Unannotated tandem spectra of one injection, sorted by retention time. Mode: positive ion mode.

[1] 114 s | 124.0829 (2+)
# m/z,I
82.053,1925
83.024,1588
83.056,3335
83.060,9999

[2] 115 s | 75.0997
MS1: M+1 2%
# m/z,I
58.029,88
75.100,9999

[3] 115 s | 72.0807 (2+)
# m/z,I
54.034,60
55.042,257
55.055,65
72.081,9999

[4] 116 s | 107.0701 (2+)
# m/z,I
66.034,9999
89.060,3608

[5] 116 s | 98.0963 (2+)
# m/z,I
54.034,1162
55.055,289
56.037,173
56.050,1312
57.021,178
57.045,1648
69.057,315
70.065,2673
71.060,201
79.054,292
81.045,4665
81.070,617
98.096,9999

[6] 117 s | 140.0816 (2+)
# m/z,I
57.045,680
58.029,9999
81.021,779
98.071,4394
99.055,4448
122.071,2220
140.082,3684

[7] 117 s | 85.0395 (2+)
# m/z,I
85.040,9999
85.076,217

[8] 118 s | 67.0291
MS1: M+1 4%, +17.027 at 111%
# m/z,I
67.029,9999
67.054,107

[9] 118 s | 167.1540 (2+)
# m/z,I
70.065,225
72.081,360
96.081,904
98.096,285
122.096,1187
124.112,687
125.082,6664
150.128,1402
167.154,9999

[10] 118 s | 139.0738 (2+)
# m/z,I
57.021,745
70.065,2753
81.070,1114
84.081,1528
94.065,1146
96.081,4931
97.076,9950
98.047,5064
98.096,9238
110.084,1063
111.092,9999
122.096,3773
124.100,1442
139.074,1084

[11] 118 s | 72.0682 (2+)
# m/z,I
54.034,2459
55.042,9999

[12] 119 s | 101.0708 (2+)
# m/z,I
55.055,1002
56.050,352
57.070,3210
59.061,9999
60.045,1276
101.071,1575

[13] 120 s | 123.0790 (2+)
# m/z,I
82.053,9999
123.079,449

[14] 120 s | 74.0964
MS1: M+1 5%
# m/z,I
74.060,108
74.096,9999

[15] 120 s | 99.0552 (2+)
# m/z,I
54.034,332
55.037,417
56.050,869
57.045,1908
57.053,255
57.058,509
58.029,2524
58.053,895
58.065,412
59.061,260
70.061,108
70.065,329
71.060,1023
71.068,608
72.044,2661
81.045,91
81.070,338
82.048,1439
82.065,239
82.073,120
84.056,84
99.055,9999

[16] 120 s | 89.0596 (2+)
# m/z,I
52.677,223
56.470,297
58.029,582
59.154,223
61.462,227
61.610,237
61.821,257
64.497,243
64.959,249
66.106,237
66.899,222
69.931,247
71.068,566
72.044,1716
74.591,264
85.550,249
86.745,288
89.060,9999

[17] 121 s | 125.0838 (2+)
# m/z,I
56.050,462
70.065,433
82.065,1096
83.060,3128
84.056,700
84.059,292
84.064,1411
84.081,6413
97.076,1713
108.081,1019
110.084,389
125.084,9999

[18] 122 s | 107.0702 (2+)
# m/z,I
63.044,434
66.034,9999
79.054,1012
89.060,4904
91.054,402
91.622,348

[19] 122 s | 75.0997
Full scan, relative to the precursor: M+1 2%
# m/z,I
58.029,59
75.100,9999

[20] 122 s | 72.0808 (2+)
# m/z,I
55.042,175
55.055,80
72.081,9999

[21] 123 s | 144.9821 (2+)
# m/z,I
57.070,492
58.065,729
62.929,1265
89.060,637
100.112,1384
103.955,397
121.966,9999

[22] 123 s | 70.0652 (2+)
# m/z,I
53.003,106
53.039,120
55.042,431
68.050,495
70.065,9999

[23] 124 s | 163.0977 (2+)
# m/z,I
54.034,9999
55.055,1131
57.070,2849
81.045,7240
89.060,2722
101.096,475
107.070,653
122.071,5683
136.087,327
140.082,406
163.098,3911

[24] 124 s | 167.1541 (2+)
# m/z,I
72.081,373
96.081,912
122.096,1124
124.112,699
125.082,8651
150.128,1357
167.154,9999

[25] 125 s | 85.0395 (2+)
# m/z,I
85.040,9999
85.076,122

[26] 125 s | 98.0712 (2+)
# m/z,I
54.034,1643
55.055,683
56.050,3163
57.021,318
57.045,2037
68.050,311
69.057,652
70.065,6183
71.060,284
71.086,206
79.054,727
81.045,6188
81.070,1622
98.071,9999

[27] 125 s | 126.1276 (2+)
# m/z,I
55.055,173
56.050,446
58.065,82
59.061,177
67.054,92
70.065,237
71.086,68
71.130,59
72.081,259
81.045,180
81.070,202
82.065,248
83.085,120
84.081,421
85.040,162
85.076,122
85.084,76
96.081,173
97.089,385
98.096,307
109.076,316
126.128,9999

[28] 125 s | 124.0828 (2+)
# m/z,I
82.052,2372
83.024,1761
83.056,3925
83.060,9999

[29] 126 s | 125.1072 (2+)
# m/z,I
55.054,143
70.065,198
82.065,247
83.056,195
83.060,688
84.064,696
84.081,1564
97.076,393
108.081,247
110.084,195
125.107,9999

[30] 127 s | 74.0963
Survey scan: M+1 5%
# m/z,I
74.096,9999

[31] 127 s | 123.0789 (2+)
# m/z,I
82.053,9999
123.079,529

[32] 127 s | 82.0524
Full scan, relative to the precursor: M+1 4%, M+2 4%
# m/z,I
54.034,3784
55.037,9662
60.971,476
67.029,823
82.052,9999

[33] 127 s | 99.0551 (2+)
# m/z,I
54.034,378
55.037,277
56.050,925
57.045,2311
57.053,358
57.058,359
58.029,3469
58.053,594
58.065,238
59.061,179
70.065,424
71.049,291
71.060,1269
71.069,768
72.044,2491
79.054,210
81.045,210
81.070,441
82.048,1307
82.065,662
82.073,238
99.055,9999

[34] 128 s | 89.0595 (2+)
# m/z,I
56.276,273
58.029,514
60.263,293
69.172,312
71.068,889
72.044,671
77.361,368
81.957,366
89.060,9999
92.012,337
99.708,299
109.129,299

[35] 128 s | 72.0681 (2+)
# m/z,I
54.034,4148
55.042,9999
55.054,6122
57.058,4192

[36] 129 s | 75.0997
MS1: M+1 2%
# m/z,I
58.029,74
75.100,9999

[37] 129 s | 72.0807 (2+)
# m/z,I
55.055,71
72.081,9999

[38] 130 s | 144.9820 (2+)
# m/z,I
58.065,768
62.929,1289
89.060,317
100.112,1285
103.955,484
121.966,9999

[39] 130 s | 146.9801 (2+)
# m/z,I
64.927,1388
105.954,421
123.964,9999

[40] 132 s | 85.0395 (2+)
# m/z,I
85.040,9999
85.076,142

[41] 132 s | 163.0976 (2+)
# m/z,I
54.034,9999
55.054,727
57.070,2268
81.045,6557
83.085,309
89.060,2302
122.071,6469
163.098,2863

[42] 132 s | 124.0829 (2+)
# m/z,I
81.070,2913
82.052,1426
83.024,3410
83.056,4399
83.060,9999

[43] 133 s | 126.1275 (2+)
# m/z,I
55.055,223
56.050,579
58.065,128
59.061,249
67.054,83
68.050,107
70.065,270
72.081,344
81.045,258
81.070,213
82.065,296
84.056,103
84.068,85
84.081,509
85.040,242
85.076,200
85.084,120
96.081,220
97.089,378
98.096,340
109.076,442
126.128,9999

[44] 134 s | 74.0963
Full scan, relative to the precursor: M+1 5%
# m/z,I
74.096,9999

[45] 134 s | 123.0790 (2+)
# m/z,I
82.053,9999
123.079,610

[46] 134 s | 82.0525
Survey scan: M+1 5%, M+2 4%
# m/z,I
54.034,1661
55.037,5488
60.025,648
82.053,9999

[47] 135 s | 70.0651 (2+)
# m/z,I
53.003,73
53.039,117
55.042,376
68.050,524
70.065,9999

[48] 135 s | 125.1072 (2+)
# m/z,I
55.054,137
70.065,260
81.070,121
82.065,224
83.056,88
83.060,668
84.056,113
84.064,479
84.081,1758
96.081,138
97.076,399
108.081,274
110.084,184
125.107,9999

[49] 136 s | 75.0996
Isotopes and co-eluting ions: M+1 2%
# m/z,I
75.055,72
75.100,9999

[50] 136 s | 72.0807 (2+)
# m/z,I
55.042,102
55.055,86
72.081,9999

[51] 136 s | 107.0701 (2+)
# m/z,I
63.044,622
63.423,306
66.034,9999
79.054,409
80.049,542
89.060,5312
91.054,583
107.073,459
108.838,339
114.399,310

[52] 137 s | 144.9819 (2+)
# m/z,I
58.065,600
62.929,1428
100.112,1079
103.955,461
121.966,9999

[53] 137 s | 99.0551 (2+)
# m/z,I
54.034,227
55.037,228
55.055,131
56.050,1283
57.045,2212
57.058,452
58.029,3237
58.053,266
58.065,122
70.065,621
71.049,210
71.060,1438
71.069,788
72.044,2401
81.045,203
81.070,434
82.042,225
82.048,1284
82.065,482
82.073,217
92.432,116
99.055,9999

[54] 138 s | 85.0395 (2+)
# m/z,I
85.040,9999
85.076,224

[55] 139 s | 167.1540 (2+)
# m/z,I
72.081,373
96.081,887
122.096,1071
124.112,767
125.082,9999
150.128,1174
167.154,9755

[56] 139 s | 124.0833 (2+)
# m/z,I
82.053,105
83.024,90
83.056,188
83.060,465
124.087,9999

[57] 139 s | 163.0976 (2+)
# m/z,I
54.034,9999
55.055,678
57.070,2025
81.045,6474
82.052,466
89.060,1755
122.071,5932
136.087,502
140.082,493
163.098,3344

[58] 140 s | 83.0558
# m/z,I
55.055,2973
56.013,426
56.050,9999

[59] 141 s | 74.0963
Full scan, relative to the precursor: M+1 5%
# m/z,I
74.096,9999

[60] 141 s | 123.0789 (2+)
# m/z,I
82.053,9999
123.079,529

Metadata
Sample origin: Mus musculus
Mass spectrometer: Thermo Exactive Plus Orbitrap
This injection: method: HILIC, positive mode; time: 9 h; treatment: cystine starvation; genotype: wild type; material: bone marrow-derived macrophages; chromatography: HILIC; XBridge BEH Amide (150 x 2.1mm, 2.5um)
Study: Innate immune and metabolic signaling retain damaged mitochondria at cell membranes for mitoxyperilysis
